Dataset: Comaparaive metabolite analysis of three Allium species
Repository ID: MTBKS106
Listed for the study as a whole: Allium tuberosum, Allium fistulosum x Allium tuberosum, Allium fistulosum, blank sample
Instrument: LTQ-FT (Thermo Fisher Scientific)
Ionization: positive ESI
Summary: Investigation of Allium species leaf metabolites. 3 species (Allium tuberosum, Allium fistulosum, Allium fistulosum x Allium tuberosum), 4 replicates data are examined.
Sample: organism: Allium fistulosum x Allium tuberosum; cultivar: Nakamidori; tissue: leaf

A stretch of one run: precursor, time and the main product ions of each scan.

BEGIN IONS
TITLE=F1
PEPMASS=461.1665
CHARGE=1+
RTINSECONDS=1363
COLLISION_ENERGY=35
181.051 5
195.064 9
215.077 5
243.198 6
270.824 6
280.880 9
307.166 10
308.841 5
339.656 5
346.153 6
362.112 6
365.353 5
370.780 5
383.397 6
416.183 11
416.978 9
425.305 6
439.260 8
442.128 5
442.971 100
445.209 15
451.736 5
END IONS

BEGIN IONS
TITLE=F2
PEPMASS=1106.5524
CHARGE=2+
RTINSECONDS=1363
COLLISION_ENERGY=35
520.696 26
625.458 23
796.060 26
878.984 24
919.337 30
920.135 46
981.848 71
1014.268 66
1041.576 42
1052.858 31
1061.874 52
1062.526 75
1063.256 26
1087.404 61
1152.350 49
1187.897 100
1216.891 25
1324.368 32
1344.698 24
1742.532 22
1837.832 36
1855.873 48
END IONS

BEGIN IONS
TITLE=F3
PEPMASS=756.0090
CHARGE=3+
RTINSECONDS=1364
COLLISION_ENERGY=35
357.251 6
551.388 7
593.867 6
599.813 16
637.492 14
682.789 7
688.749 38
689.419 12
717.292 100
720.266 9
720.896 11
726.237 42
726.850 55
741.107 17
744.346 12
887.279 6
911.447 6
922.379 10
933.242 6
933.887 5
947.229 6
955.814 10
END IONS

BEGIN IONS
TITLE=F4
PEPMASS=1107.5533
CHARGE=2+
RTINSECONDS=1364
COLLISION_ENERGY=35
357.293 13
712.198 5
868.288 10
869.271 7
928.872 19
1005.831 4
1053.641 15
1057.446 3
1062.363 59
1063.026 3
1089.384 4
1246.611 3
1344.508 13
1345.589 19
1500.667 16
1501.617 25
1629.734 6
1743.762 8
1838.095 3
1838.865 6
1855.986 32
1856.856 100
END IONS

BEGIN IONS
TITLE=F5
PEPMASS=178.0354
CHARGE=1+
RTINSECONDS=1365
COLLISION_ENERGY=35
81.107 5
82.984 3
88.081 36
92.986 3
95.128 14
96.118 5
107.011 14
113.927 2
132.087 12
136.164 12
137.166 9
145.099 11
146.087 100
149.011 9
150.162 20
157.168 58
158.154 5
159.946 36
163.088 16
168.864 14
END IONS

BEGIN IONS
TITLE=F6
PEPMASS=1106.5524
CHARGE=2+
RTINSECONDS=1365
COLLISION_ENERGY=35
357.147 19
565.184 11
868.379 50
871.535 13
919.774 24
1000.645 11
1005.880 14
1039.424 17
1047.840 12
1053.563 19
1062.090 100
1089.371 13
1260.407 17
1308.027 12
1327.752 18
1344.483 35
1345.509 22
1500.333 18
1838.215 12
1839.067 13
1855.756 91
1856.944 57
END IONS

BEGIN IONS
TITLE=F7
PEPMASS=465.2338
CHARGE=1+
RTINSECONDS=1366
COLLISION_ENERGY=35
254.853 8
285.283 8
302.339 23
303.241 12
312.977 21
327.046 31
328.889 100
337.001 32
346.837 6
350.377 13
363.292 14
385.787 7
391.292 9
392.027 16
392.806 7
398.848 7
417.427 8
418.381 6
420.947 13
432.510 14
447.177 44
456.027 10
END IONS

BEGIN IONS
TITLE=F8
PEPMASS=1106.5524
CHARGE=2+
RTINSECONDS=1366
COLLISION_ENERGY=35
601.741 22
625.889 33
668.552 19
919.583 56
944.290 14
973.429 17
982.815 16
1000.526 21
1053.538 22
1062.126 100
1078.365 45
1089.626 26
1295.151 54
1325.007 31
1473.420 55
1633.827 18
1634.776 34
1742.555 54
1820.206 15
1837.755 21
1839.196 18
1855.747 68
END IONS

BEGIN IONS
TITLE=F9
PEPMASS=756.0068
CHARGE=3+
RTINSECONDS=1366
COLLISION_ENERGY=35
357.293 6
551.408 6
599.751 15
631.517 6
637.497 9
683.014 5
688.851 45
711.258 8
717.280 80
720.531 17
725.962 9
726.626 100
740.626 6
741.367 10
744.076 9
887.373 6
922.402 7
924.443 6
933.500 8
946.607 7
955.273 5
956.159 6
END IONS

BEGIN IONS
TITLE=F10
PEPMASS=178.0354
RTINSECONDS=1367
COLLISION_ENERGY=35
68.946 2
81.025 4
88.003 12
96.129 7
105.106 2
108.025 6
121.141 39
132.109 2
134.979 15
137.046 8
146.146 100
150.094 11
157.138 31
158.179 5
160.162 24
163.038 6
165.998 12
END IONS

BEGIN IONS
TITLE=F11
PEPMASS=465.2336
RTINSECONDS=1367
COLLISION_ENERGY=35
239.020 8
255.091 13
268.215 8
273.030 13
293.171 17
302.814 19
311.094 12
312.860 10
327.112 56
328.979 100
337.002 33
347.112 23
362.913 22
391.984 13
406.980 16
409.077 8
420.911 13
424.142 8
446.658 17
447.320 33
450.677 9
456.196 9
END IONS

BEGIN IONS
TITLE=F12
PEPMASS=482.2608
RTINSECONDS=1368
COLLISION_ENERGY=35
270.201 26
274.251 10
288.289 100
307.343 13
348.167 22
356.088 15
378.404 18
390.973 20
392.234 13
401.258 41
405.068 11
424.142 12
437.442 15
438.340 26
440.403 55
441.111 82
443.823 17
449.787 15
462.759 27
464.041 95
465.865 37
467.436 13
END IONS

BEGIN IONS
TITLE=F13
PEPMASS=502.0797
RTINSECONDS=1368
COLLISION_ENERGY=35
372.778 2
413.005 100
444.073 2
END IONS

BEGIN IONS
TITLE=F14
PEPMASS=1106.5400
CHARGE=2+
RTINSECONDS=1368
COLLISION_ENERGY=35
668.593 31
749.989 34
868.103 31
919.307 23
1053.042 16
1061.870 100
1074.103 18
1079.001 22
1088.120 27
1089.497 30
1090.892 17
1157.440 29
1299.952 21
1307.171 15
1331.517 44
1473.493 35
1636.273 20
1837.837 46
1838.705 31
1855.346 16
1855.956 70
1974.378 15
END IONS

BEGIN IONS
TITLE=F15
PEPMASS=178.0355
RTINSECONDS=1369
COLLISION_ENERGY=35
73.068 3
88.043 20
95.042 25
107.056 32
108.140 8
122.160 26
134.047 7
136.168 12
136.899 8
145.112 10
146.106 100
150.174 10
157.083 38
160.063 21
162.019 2
163.118 13
165.975 8
170.027 3
END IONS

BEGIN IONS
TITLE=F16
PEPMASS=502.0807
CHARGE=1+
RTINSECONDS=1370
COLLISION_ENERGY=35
350.191 3
413.029 100
413.974 2
443.979 3
END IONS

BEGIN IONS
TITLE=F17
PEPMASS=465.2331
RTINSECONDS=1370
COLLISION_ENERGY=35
255.051 15
257.139 13
272.972 26
293.102 24
311.074 11
327.001 49
327.934 21
329.049 100
336.372 14
337.026 61
347.014 46
358.877 12
363.076 22
379.033 12
383.850 18
392.702 12
394.259 15
419.156 17
421.156 40
437.311 16
447.231 43
455.859 25
END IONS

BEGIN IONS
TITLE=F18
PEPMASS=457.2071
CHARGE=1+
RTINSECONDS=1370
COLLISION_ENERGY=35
151.049 7
197.172 18
207.162 6
209.151 9
337.167 11
341.114 6
362.031 8
366.379 9
393.475 7
397.087 22
406.486 7
411.096 20
413.154 50
414.162 11
415.030 17
421.028 14
426.104 6
428.652 18
439.064 52
440.963 100
441.979 50
444.712 8
END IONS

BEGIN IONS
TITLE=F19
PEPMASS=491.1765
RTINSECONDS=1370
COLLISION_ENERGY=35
169.110 2
225.108 25
243.143 100
END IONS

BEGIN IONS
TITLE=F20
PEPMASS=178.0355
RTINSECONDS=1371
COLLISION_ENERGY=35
88.066 32
96.045 7
108.100 16
121.125 53
122.143 33
132.145 10
137.094 3
144.979 11
146.039 100
149.034 11
150.097 19
157.078 26
160.061 40
162.987 6
165.878 3
169.183 14
170.215 6
END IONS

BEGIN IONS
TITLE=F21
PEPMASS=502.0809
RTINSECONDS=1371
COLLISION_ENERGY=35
413.052 100
444.015 3
END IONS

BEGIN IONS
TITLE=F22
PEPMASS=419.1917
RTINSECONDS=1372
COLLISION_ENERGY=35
217.028 10
227.031 7
231.000 10
239.083 16
257.212 100
260.980 15
264.930 8
288.214 8
317.089 25
330.925 9
358.889 8
373.054 14
374.966 10
377.249 11
378.270 100
382.332 41
391.361 13
392.073 17
395.872 49
401.099 87
402.765 34
406.883 15
END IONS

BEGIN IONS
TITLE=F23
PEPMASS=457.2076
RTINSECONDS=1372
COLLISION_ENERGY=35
191.185 15
295.203 16
303.949 7
332.004 8
341.267 9
365.185 9
372.002 8
383.080 9
387.052 7
395.074 15
397.410 16
410.913 7
413.148 55
414.181 9
421.341 9
422.443 11
428.436 7
429.704 15
436.812 20
439.050 69
440.966 97
442.000 100
END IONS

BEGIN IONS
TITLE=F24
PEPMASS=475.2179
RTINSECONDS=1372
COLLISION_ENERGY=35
162.153 20
226.242 14
227.174 37
263.127 22
280.976 14
311.104 14
312.302 68
313.208 40
323.007 21
339.124 100
340.166 17
371.046 19
386.853 15
389.230 24
411.108 24
413.370 15
414.965 34
431.362 28
432.317 14
433.457 27
457.221 40
458.127 14
END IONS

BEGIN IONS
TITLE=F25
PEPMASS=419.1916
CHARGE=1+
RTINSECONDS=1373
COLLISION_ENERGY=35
135.063 13
251.282 11
257.160 55
269.047 13
299.003 20
332.175 22
337.094 15
369.151 13
373.257 59
375.072 13
377.444 20
378.187 93
381.656 18
383.181 10
391.055 14
395.945 58
400.182 9
401.133 100
403.225 14
405.177 11
407.712 81
410.220 52
END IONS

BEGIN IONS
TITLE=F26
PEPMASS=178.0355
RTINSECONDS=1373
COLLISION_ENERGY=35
88.021 22
95.093 5
108.135 8
114.050 2
118.156 2
121.066 36
122.144 22
132.019 6
135.070 8
136.132 12
137.069 15
138.020 3
142.142 2
146.036 100
149.186 5
150.099 12
155.112 3
159.991 43
162.102 6
163.167 5
165.829 4
170.141 2
END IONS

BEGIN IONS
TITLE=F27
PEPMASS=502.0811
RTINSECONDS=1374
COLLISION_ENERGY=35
350.122 3
413.006 100
443.943 4
END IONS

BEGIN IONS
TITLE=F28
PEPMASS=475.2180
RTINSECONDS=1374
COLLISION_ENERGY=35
162.059 24
227.086 43
312.253 49
313.148 34
317.168 15
322.995 19
328.930 12
339.075 92
368.752 30
371.025 22
387.035 22
389.035 39
392.926 16
413.231 12
414.978 47
429.034 25
431.025 34
439.278 12
444.860 24
447.228 19
457.096 100
459.302 22
END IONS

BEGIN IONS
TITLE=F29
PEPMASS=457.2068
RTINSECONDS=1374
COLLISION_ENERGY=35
194.993 6
277.181 5
369.792 10
375.720 8
379.219 5
392.292 11
396.963 17
398.002 5
402.236 5
410.846 11
413.266 33
414.900 5
423.488 6
425.226 5
428.257 6
429.236 18
439.025 58
440.178 9
440.979 100
442.025 54
445.214 5
447.913 8
END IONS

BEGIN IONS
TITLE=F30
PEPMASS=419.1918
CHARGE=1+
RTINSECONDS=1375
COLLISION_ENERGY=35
211.199 14
251.265 35
257.116 82
277.888 13
288.352 21
298.229 14
323.924 15
344.107 23
357.013 23
359.072 35
374.131 14
378.079 100
391.176 18
395.157 19
396.263 16
398.424 43
402.936 26
403.688 36
404.782 13
405.387 22
410.288 26
416.888 14
END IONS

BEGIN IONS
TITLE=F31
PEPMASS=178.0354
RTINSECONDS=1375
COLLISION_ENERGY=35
81.054 3
83.053 2
85.085 2
88.092 15
113.843 3
121.139 25
124.998 2
133.952 10
136.182 7
136.856 7
142.040 4
146.155 100
149.071 12
149.961 13
157.084 14
158.207 2
160.088 21
160.982 3
165.825 8
169.179 18
END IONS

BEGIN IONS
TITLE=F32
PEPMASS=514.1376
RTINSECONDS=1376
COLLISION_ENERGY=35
320.927 9
350.337 3
351.246 6
412.959 11
472.950 100
495.192 2
END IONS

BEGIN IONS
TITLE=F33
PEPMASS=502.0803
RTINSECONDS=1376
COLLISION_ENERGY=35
350.129 3
372.882 2
397.074 3
413.026 100
443.937 3
END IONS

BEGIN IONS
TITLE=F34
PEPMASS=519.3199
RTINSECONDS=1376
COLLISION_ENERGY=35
281.192 3
406.258 7
434.243 30
444.049 8
472.911 3
491.423 2
501.582 10
502.244 100
END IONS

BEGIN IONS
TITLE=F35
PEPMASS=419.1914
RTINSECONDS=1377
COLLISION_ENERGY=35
229.147 11
239.198 21
257.127 19
278.953 11
299.182 12
316.803 22
319.294 16
325.237 22
341.065 11
353.169 11
354.904 12
358.735 36
373.311 22
375.114 12
376.169 44
378.206 67
387.362 14
396.181 20
398.015 13
398.662 17
402.819 100
410.861 14
END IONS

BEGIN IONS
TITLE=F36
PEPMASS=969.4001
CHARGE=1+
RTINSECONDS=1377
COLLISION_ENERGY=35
492.226 23
522.925 10
612.528 12
613.266 18
636.242 7
643.629 6
644.525 15
645.230 70
683.159 9
685.361 11
686.188 18
775.406 22
789.194 17
805.587 19
806.446 82
807.223 100
848.316 8
919.305 12
937.389 16
949.244 9
951.185 24
952.867 9
END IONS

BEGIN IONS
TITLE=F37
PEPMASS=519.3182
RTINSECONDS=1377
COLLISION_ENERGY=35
281.093 3
406.260 7
434.206 27
444.068 6
491.360 3
502.165 100
END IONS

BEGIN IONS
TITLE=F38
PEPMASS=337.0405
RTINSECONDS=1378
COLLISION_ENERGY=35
292.957 2
309.026 3
318.171 3
319.080 5
320.942 100
322.006 10
322.998 4
END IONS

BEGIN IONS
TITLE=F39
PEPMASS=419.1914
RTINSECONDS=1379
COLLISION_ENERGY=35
129.986 6
237.102 6
239.209 12
257.057 6
288.086 10
318.192 8
353.248 6
364.231 13
374.355 7
376.670 5
378.080 63
382.210 15
383.132 10
387.246 6
396.115 77
401.025 68
403.090 6
407.316 13
407.964 100
408.801 11
410.805 38
412.093 10
END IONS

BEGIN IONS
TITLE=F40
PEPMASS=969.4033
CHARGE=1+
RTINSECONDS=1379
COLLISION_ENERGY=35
474.123 8
492.223 13
613.170 17
634.360 9
645.091 57
684.299 13
712.418 7
739.164 8
757.227 14
760.406 13
775.393 24
789.334 21
806.294 49
807.210 100
814.556 13
904.241 11
917.137 8
919.281 16
924.975 10
936.748 14
937.410 24
951.247 32
END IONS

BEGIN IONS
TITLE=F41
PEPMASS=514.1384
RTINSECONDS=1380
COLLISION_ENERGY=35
321.017 7
350.293 3
351.351 6
412.898 16
419.490 3
472.918 100
496.217 3
END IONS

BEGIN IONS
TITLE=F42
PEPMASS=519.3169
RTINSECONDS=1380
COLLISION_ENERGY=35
225.148 3
281.122 5
406.302 6
434.290 25
443.997 7
473.036 2
474.273 2
491.243 4
501.106 6
502.238 100
502.997 3
END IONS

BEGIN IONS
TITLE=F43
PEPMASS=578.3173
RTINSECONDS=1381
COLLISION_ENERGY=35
267.290 3
294.198 4
307.146 6
312.328 13
330.262 100
367.213 6
372.401 3
416.234 8
448.204 3
456.989 6
492.315 9
498.372 5
516.370 5
520.905 11
534.385 63
542.401 3
547.293 4
549.285 83
549.897 27
556.620 8
560.348 6
569.444 60
END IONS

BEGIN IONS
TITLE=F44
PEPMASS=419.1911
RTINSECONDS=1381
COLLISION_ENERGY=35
255.056 9
256.963 10
288.206 23
354.342 10
361.119 10
363.220 9
371.248 10
373.205 42
373.928 42
378.032 55
383.004 10
384.212 7
389.111 9
391.420 32
396.017 69
397.088 31
401.107 100
403.901 8
404.778 18
406.907 7
407.980 50
410.653 22
END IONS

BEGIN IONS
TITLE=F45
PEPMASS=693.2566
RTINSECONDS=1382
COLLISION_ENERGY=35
360.237 11
426.182 13
427.269 10
445.091 10
512.829 15
521.665 12
526.346 10
557.195 9
558.784 20
583.290 10
602.684 22
603.435 8
607.087 13
616.359 11
647.585 19
648.995 25
657.137 22
662.719 9
663.497 10
674.462 19
675.297 100
682.052 11
END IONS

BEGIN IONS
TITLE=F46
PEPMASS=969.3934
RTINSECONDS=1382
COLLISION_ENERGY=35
492.107 12
613.201 10
645.052 38
683.078 8
756.769 11
757.375 24
775.145 42
789.170 18
796.233 9
807.015 87
814.204 18
828.192 8
839.057 11
846.265 20
889.076 8
893.193 9
919.465 69
929.061 9
933.352 13
936.789 29
937.395 100
951.225 56
END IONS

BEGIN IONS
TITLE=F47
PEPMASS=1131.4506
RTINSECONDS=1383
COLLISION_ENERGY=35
454.440 23
480.445 23
492.425 41
613.606 61
626.901 24
645.310 52
740.278 21
756.088 87
788.132 49
920.933 29
939.144 54
951.714 37
969.394 37
987.152 35
1001.870 23
1024.300 22
1025.508 48
1067.345 31
1086.881 83
1092.810 64
1099.281 74
1113.201 100
END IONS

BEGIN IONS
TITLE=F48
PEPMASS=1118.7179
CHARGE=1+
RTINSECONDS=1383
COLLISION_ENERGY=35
500.051 42
601.052 42
661.182 40
717.115 62
766.473 55
794.475 51
795.370 62
827.880 57
879.352 49
901.285 100
916.687 51
928.707 39
939.364 41
947.209 65
965.995 55
972.237 53
998.102 33
1029.059 36
1030.546 36
1057.647 53
1065.107 55
1078.144 48
END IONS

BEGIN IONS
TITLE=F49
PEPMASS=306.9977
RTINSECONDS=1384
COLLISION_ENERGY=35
147.162 11
163.120 9
176.185 12
205.028 15
208.919 14
214.903 15
219.124 17
231.966 25
233.076 12
244.134 15
247.052 27
249.041 12
250.926 32
252.109 11
260.996 71
263.021 40
265.149 11
266.004 49
288.244 61
289.167 100
292.127 34
297.814 16
END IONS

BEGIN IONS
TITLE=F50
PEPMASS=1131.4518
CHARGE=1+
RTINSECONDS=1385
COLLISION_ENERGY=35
369.436 56
502.218 25
600.055 61
613.208 51
642.538 23
645.166 71
685.349 50
731.024 24
758.346 31
771.296 25
775.167 100
891.303 26
900.828 32
907.490 30
910.628 41
919.211 45
937.319 53
968.983 47
991.351 94
994.589 66
1110.723 23
1113.319 69
END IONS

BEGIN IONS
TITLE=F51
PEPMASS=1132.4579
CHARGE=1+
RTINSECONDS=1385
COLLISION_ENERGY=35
457.992 17
492.674 35
589.980 26
613.012 29
664.362 20
668.555 18
707.367 83
718.084 24
725.324 26
758.370 28
770.598 49
786.933 27
887.300 30
901.161 34
938.387 71
970.004 19
997.083 30
1033.704 34
1082.418 17
1096.175 19
1100.458 100
1114.164 47
END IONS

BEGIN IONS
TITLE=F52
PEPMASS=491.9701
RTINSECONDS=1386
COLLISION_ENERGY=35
225.135 3
243.163 13
260.969 11
278.943 12
292.922 3
293.961 12
296.941 2
308.947 3
339.992 2
340.972 5
355.758 100
356.822 3
373.421 6
396.728 2
403.741 4
END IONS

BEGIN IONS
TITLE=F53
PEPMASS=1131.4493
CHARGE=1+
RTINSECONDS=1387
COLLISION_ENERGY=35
477.454 15
492.241 9
492.967 15
625.144 18
645.100 62
694.147 10
757.428 10
791.229 8
806.989 50
848.590 14
859.351 10
909.333 9
919.241 9
937.228 20
939.710 13
948.507 9
969.300 29
1063.367 19
1081.375 13
1085.293 29
1099.115 12
1110.223 100
END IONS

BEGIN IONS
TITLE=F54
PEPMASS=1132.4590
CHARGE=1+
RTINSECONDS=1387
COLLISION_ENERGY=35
492.852 44
646.050 27
653.781 63
688.161 23
689.275 22
693.217 22
737.210 35
757.448 46
776.069 26
790.339 35
806.675 40
920.384 61
938.382 26
950.480 24
952.032 38
959.621 32
1081.617 37
1082.351 64
1088.258 44
1097.675 45
1100.449 100
1109.689 34
END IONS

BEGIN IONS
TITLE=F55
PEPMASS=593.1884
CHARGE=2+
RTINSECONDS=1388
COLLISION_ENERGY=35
177.030 15
344.144 85
345.219 13
350.073 12
381.097 6
422.022 19
430.295 14
431.142 25
451.481 7
495.996 5
503.032 17
511.038 12
511.872 100
531.569 8
547.258 3
562.922 6
574.080 7
575.092 5
576.459 8
577.293 10
699.059 8
861.037 7
END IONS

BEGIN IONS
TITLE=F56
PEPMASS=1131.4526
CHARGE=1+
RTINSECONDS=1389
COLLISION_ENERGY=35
483.028 44
492.125 23
645.183 81
661.613 22
707.521 25
757.463 14
761.207 13
775.378 15
789.264 56
807.204 43
900.073 24
919.282 22
920.462 19
937.260 14
951.204 20
958.482 12
968.549 20
1061.159 50
1085.386 20
1099.029 100
1113.813 17
1116.230 61
END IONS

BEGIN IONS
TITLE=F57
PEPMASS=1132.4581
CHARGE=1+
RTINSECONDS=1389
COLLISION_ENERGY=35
326.904 16
419.108 16
492.357 42
645.280 31
669.074 16
727.357 31
729.420 19
757.112 38
808.409 61
855.889 36
938.595 21
959.347 19
969.642 16
977.114 32
1023.759 36
1053.818 30
1072.345 18
1082.260 37
1087.644 21
1099.175 20
1100.370 100
1115.946 28
END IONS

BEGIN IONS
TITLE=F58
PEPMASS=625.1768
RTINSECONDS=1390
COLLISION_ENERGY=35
213.192 3
301.160 28
381.343 4
395.382 5
413.328 17
415.302 3
463.055 100
593.330 4
606.771 7
607.372 23
END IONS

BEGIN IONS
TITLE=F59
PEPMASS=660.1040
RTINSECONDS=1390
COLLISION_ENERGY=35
219.046 15
255.120 4
348.047 5
428.034 9
530.974 100
585.135 10
642.075 3
END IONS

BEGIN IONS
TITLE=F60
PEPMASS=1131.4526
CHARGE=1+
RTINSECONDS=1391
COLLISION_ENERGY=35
369.215 40
492.237 24
523.469 27
645.226 39
757.268 47
775.282 31
807.073 41
814.228 41
909.215 31
919.447 24
920.506 22
951.265 25
969.234 64
976.195 32
1068.501 54
1081.168 100
1083.286 48
1085.600 19
1097.883 60
1111.794 35
1113.322 35
1114.431 22
END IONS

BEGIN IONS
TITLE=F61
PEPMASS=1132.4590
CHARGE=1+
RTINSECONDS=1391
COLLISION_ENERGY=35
492.143 49
493.180 8
613.126 23
614.039 15
627.175 14
645.205 100
646.153 11
757.264 14
789.122 12
807.107 43
808.249 18
937.106 19
938.302 13
951.100 16
960.825 10
969.093 49
969.965 10
976.183 7
1081.223 8
1099.615 30
1100.311 21
1111.465 10
END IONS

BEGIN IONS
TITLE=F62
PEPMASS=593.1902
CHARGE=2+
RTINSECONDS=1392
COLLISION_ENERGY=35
177.193 3
334.087 3
344.138 19
345.234 5
349.508 3
350.124 16
422.024 8
430.896 28
495.959 5
503.045 18
511.991 100
512.946 7
523.651 4
531.423 4
575.163 3
577.111 4
667.099 4
698.386 3
699.145 18
829.202 3
860.235 4
861.190 23
END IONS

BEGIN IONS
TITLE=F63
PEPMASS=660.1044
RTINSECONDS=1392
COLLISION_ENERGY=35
219.156 15
255.113 3
348.109 5
428.008 12
531.030 100
584.948 13
641.364 2
642.145 3
END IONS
